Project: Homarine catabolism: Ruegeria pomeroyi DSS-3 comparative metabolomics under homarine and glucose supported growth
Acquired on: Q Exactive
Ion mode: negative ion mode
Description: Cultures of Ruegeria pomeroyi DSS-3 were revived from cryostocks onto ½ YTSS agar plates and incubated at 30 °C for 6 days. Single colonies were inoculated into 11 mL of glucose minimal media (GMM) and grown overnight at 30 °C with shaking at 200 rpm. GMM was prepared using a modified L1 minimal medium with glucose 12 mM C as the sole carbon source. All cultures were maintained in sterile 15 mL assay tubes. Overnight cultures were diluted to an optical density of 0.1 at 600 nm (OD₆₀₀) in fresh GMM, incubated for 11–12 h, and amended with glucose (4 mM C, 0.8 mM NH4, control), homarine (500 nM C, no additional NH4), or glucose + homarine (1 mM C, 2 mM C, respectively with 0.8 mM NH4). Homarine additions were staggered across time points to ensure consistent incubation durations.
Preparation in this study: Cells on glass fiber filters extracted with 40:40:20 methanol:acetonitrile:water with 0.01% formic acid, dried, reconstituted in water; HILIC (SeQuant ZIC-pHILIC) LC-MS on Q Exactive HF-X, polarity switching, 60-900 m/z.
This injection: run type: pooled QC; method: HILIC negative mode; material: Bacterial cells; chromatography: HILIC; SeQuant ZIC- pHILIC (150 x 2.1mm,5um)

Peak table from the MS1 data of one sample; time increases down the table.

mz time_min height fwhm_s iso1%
98.0234 19.67 1.6e5 6 -
108.0190 19.67 8.5e4 12 -
66.0084 19.67 7.7e4 8 -
81.0445 19.68 3.0e5 2 -
61.0170 19.68 2.3e5 1 -
138.0662 19.68 7.1e4 35 -
214.0811 19.68 6.2e4 2 -
123.0552 19.69 1.2e5 72 -
122.0347 19.71 1.7e5 5 -
93.0081 19.71 6.7e4 34 -
61.0174 19.71 8.0e4 1 -
101.0595 19.71 7.5e4 11 -
61.0167 19.72 1.7e5 2 -
145.0509 19.74 2.2e5 24 -
96.9588 19.76 2.1e5 5 -
61.0173 19.78 1.3e5 2 -
132.0556 19.79 2.9e5 13 -
122.0347 19.79 1.6e5 9 -
98.0234 19.79 1.4e5 5 -
61.0165 19.80 1.7e5 2 -
61.0172 19.81 1.4e5 1 -
96.9588 19.82 2.0e5 3 -
92.0493 19.83 6.4e4 13 -
95.9789 19.86 1.3e5 9 -
61.0166 19.86 1.1e5 2 -
105.0445 19.88 1.3e5 8 -
81.0445 19.90 2.6e5 2 -
98.0234 19.90 1.5e5 4 -
105.0445 19.90 1.1e5 11 -
61.0171 19.92 6.4e4 2 -
122.0347 19.92 1.4e5 2 -
96.9588 19.93 2.0e5 1 -
68.0129 19.93 2.0e5 33 -
82.0285 19.93 2.0e5 17 -
81.0445 19.94 2.9e5 8 -
92.0241 19.94 1.7e5 24 -
136.0505 19.94 1.6e5 73 -
122.0347 19.94 1.3e5 1 -
96.9588 19.95 2.0e5 1 -
82.0285 19.98 1.7e5 2 -
122.0347 19.98 1.2e5 1 -
90.9700 19.99 3.5e5 20 -
95.9789 19.99 1.1e5 9 -
61.0164 20.00 1.7e5 1 -
61.0166 20.01 2.1e5 2 -
101.0595 20.01 7.4e4 12 -
61.0006 20.02 6.5e4 4 -
122.0348 20.04 1.6e5 4 -
80.9639 20.06 1.5e5 30 -
61.0166 20.06 2.3e5 2 -
61.0171 20.07 1.6e5 1 -
114.0184 20.07 6.2e4 28 -
96.9588 20.08 2.0e5 2 -
95.0238 20.08 1.1e5 34 -
86.0234 20.10 1.5e5 169 -
61.0165 20.10 1.1e5 1 -
91.0289 20.11 3.3e5 25 -
82.0285 20.12 2.4e5 15 -
92.0241 20.12 2.3e5 9 -
122.0347 20.12 2.0e5 5 -
98.0234 20.12 1.9e5 16 -
120.0555 20.12 1.6e5 54 -
61.0170 20.12 1.5e5 2 -
82.0398 20.12 1.3e5 22 -
97.0394 20.12 8.8e4 47 -
214.0813 20.13 7.0e4 4 -
61.0166 20.13 1.8e5 1 -
96.9588 20.13 2.0e5 2 -
90.9701 20.14 3.4e5 1 -
136.0505 20.15 2.0e5 11 -
81.0445 20.16 2.9e5 20 -
61.0166 20.18 2.1e5 1 -
61.0166 20.19 1.3e5 3 -
123.0552 20.20 1.3e5 23 -
91.0289 20.20 3.3e5 7 -
130.0399 20.20 1.2e5 41 -
157.0509 20.20 9.8e4 15 -
61.0006 20.21 7.2e4 17 -
96.9588 20.22 2.0e5 10 -
86.0234 20.23 1.4e5 9 -
75.0075 20.26 1.2e5 20 -
82.0285 20.27 2.0e5 6 -
61.0169 20.28 2.8e5 1 -
95.9789 20.30 1.2e5 47 -
61.0162 20.32 7.1e4 1 -
61.0163 20.32 9.8e4 1 -
61.0167 20.33 2.0e5 2 -
107.0238 20.33 1.1e5 56 -
61.0006 20.34 7.6e4 5 -
122.0347 20.35 1.6e5 4 -
105.0445 20.35 1.5e5 22 -
107.0431 20.35 1.1e5 57 -
111.0551 20.35 8.7e4 103 -
121.0395 20.35 8.2e4 22 -
80.9639 20.36 1.4e5 11 -
96.9588 20.43 1.8e5 2 -
61.0165 20.44 1.8e5 1 -
98.0234 20.45 1.8e5 14 -
74.0235 20.45 8.0e4 126 -
81.0445 20.47 3.1e5 6 -
